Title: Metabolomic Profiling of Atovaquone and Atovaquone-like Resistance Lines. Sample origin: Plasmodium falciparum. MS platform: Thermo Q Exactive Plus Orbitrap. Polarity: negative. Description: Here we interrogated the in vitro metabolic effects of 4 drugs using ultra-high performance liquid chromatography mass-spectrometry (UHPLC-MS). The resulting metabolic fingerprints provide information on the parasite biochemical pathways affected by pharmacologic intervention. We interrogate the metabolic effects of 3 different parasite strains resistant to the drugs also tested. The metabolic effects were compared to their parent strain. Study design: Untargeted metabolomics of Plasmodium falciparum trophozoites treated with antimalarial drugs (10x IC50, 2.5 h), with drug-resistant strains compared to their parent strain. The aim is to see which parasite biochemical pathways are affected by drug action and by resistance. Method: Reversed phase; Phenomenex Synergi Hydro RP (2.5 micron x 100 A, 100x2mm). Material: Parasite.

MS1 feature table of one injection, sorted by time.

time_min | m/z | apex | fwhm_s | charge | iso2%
20.96 | 470.397 | 5.6e4 | 7 | 1 | -
20.96 | 533.192 | 5.6e4 | 38 | 1 | -
20.96 | 500.407 | 5.5e4 | 7 | 1 | -
20.97 | 397.307 | 2.7e5 | 7 | 1 | -
20.97 | 270.208 | 1.5e5 | 6 | 1 | -
20.97 | 385.271 | 7.5e4 | 12 | 1 | -
20.97 | 373.263 | 5.5e4 | 8 | - | -
20.97 | 473.396 | 5.3e4 | 10 | - | -
20.97 | 457.285 | 4.4e4 | 7 | - | -
20.98 | 326.188 | 6.1e4 | 10 | - | -
20.98 | 430.365 | 5.5e4 | 8 | 1 | -
20.99 | 698.606 | 5.1e4 | 6 | 1 | -
21.01 | 484.376 | 5.3e4 | 9 | 1 | -
21.03 | 520.403 | 8.6e4 | 8 | - | -
21.03 | 474.396 | 6.1e4 | 6 | - | -
21.03 | 531.446 | 4.9e4 | 6 | 1 | -
21.04 | 281.174 | 9.9e4 | 6 | 1 | -
21.04 | 261.188 | 7.3e4 | 6 | - | -
21.06 | 653.302 | 2.4e5 | 6 | 1 | 8
21.06 | 271.228 | 1.0e5 | 6 | 1 | -
21.06 | 471.417 | 1.0e5 | 18 | 1 | -
21.06 | 427.354 | 7.9e4 | 8 | 1 | -
21.06 | 407.292 | 6.2e4 | 15 | - | -
21.06 | 368.281 | 6.2e4 | 8 | - | -
21.06 | 463.331 | 6.0e4 | 7 | - | -
21.07 | 340.250 | 4.7e4 | 9 | - | -
21.08 | 376.263 | 2.6e5 | 5 | 1 | 33
21.08 | 317.251 | 1.7e5 | 11 | 1 | -
21.08 | 361.250 | 1.3e5 | 6 | 1 | -
21.08 | 386.292 | 1.0e5 | 6 | 1 | 13
21.08 | 337.236 | 1.0e5 | 11 | 1 | -
21.08 | 469.284 | 7.0e4 | 6 | - | -
21.08 | 428.338 | 5.1e4 | 6 | - | -
21.10 | 493.329 | 1.9e5 | 6 | 1 | -
21.10 | 587.508 | 5.6e4 | 11 | 1 | -
21.11 | 613.517 | 4.5e4 | 5 | - | -
21.12 | 299.234 | 2.6e5 | 6 | 1 | -
21.12 | 432.385 | 1.8e5 | 8 | 1 | -
21.12 | 377.252 | 1.8e5 | 6 | 1 | 31
21.12 | 354.227 | 8.3e4 | 6 | 1 | -
21.12 | 604.498 | 5.6e4 | 6 | 1 | -
21.13 | 334.241 | 1.8e5 | 6 | 1 | 11
21.13 | 469.365 | 1.6e5 | 13 | 1 | -
21.13 | 433.308 | 1.6e5 | 8 | 1 | -
21.13 | 510.428 | 5.7e4 | 7 | 1 | -
21.14 | 477.317 | 5.5e4 | 6 | 1 | -
21.15 | 453.334 | 8.3e4 | 11 | 1 | -
21.15 | 393.313 | 4.9e4 | 11 | 1 | -
21.17 | 339.302 | 1.6e5 | 8 | 1 | -
21.17 | 346.260 | 8.9e4 | 8 | 1 | -
21.17 | 306.208 | 5.7e4 | 8 | - | -
21.17 | 313.250 | 4.4e4 | 6 | - | -
21.20 | 416.302 | 7.1e4 | 12 | 1 | -
21.21 | 528.475 | 1.7e5 | 8 | 1 | -
21.21 | 297.244 | 1.6e5 | 8 | - | -
21.21 | 469.401 | 1.5e5 | 10 | 1 | -
21.21 | 427.318 | 1.1e5 | 14 | 1 | 17
21.21 | 319.228 | 1.0e5 | 10 | 1 | -
21.21 | 437.339 | 5.9e4 | 9 | 1 | -
21.21 | 431.313 | 4.7e4 | 9 | - | -
21.22 | 290.176 | 2.4e5 | 6 | 1 | -
21.22 | 474.396 | 1.5e5 | 7 | - | -
21.22 | 449.352 | 1.1e5 | 7 | 1 | 26
21.22 | 404.306 | 1.1e5 | 6 | - | -
21.22 | 445.357 | 6.9e4 | 7 | 1 | 28
21.22 | 371.328 | 5.5e4 | 20 | 1 | -
21.22 | 496.382 | 4.8e4 | 9 | - | -
21.22 | 445.321 | 4.5e4 | 22 | - | -
21.22 | 504.431 | 4.4e4 | 8 | - | -
21.24 | 610.590 | 1.7e5 | 7 | 1 | 7
21.24 | 269.212 | 1.2e5 | 6 | 1 | -
21.24 | 827.758 | 1.0e5 | 6 | 1 | -
21.24 | 448.368 | 8.8e4 | 7 | 1 | 24
21.24 | 485.360 | 7.4e4 | 9 | 1 | -
21.24 | 393.349 | 5.3e4 | 25 | 1 | -
21.24 | 849.740 | 4.7e4 | 6 | 1 | -
21.25 | 495.379 | 1.9e5 | 9 | - | -
21.25 | 332.170 | 1.9e5 | 11 | 1 | -
21.25 | 509.363 | 1.2e5 | 6 | 1 | 17
21.25 | 431.341 | 9.7e4 | 8 | 1 | 27
21.25 | 472.412 | 9.3e4 | 14 | 1 | -
21.25 | 331.173 | 9.3e4 | 11 | - | -
21.25 | 412.391 | 7.9e4 | 7 | - | -
21.25 | 517.407 | 6.8e4 | 7 | - | -
21.25 | 826.774 | 4.6e4 | 6 | 1 | -
21.26 | 769.680 | 5.5e4 | 9 | 1 | -
21.26 | 523.378 | 5.2e4 | 6 | - | -
21.27 | 632.484 | 1.3e5 | 9 | 1 | -
21.27 | 631.488 | 7.6e4 | 8 | - | -
21.27 | 556.470 | 7.4e4 | 14 | - | -
21.27 | 411.323 | 7.1e4 | 9 | 1 | -
21.27 | 582.449 | 5.8e4 | 11 | 1 | -
21.27 | 412.319 | 5.5e4 | 5 | - | -
21.27 | 517.459 | 5.2e4 | 17 | 1 | -
21.28 | 455.386 | 3.1e5 | 21 | 1 | 4
21.28 | 403.274 | 8.3e4 | 9 | 1 | 30
21.28 | 674.531 | 5.0e4 | 9 | - | -
21.29 | 337.206 | 1.5e5 | 6 | 1 | -
21.29 | 554.454 | 1.1e5 | 8 | 1 | -
21.29 | 626.385 | 5.6e4 | 9 | - | -
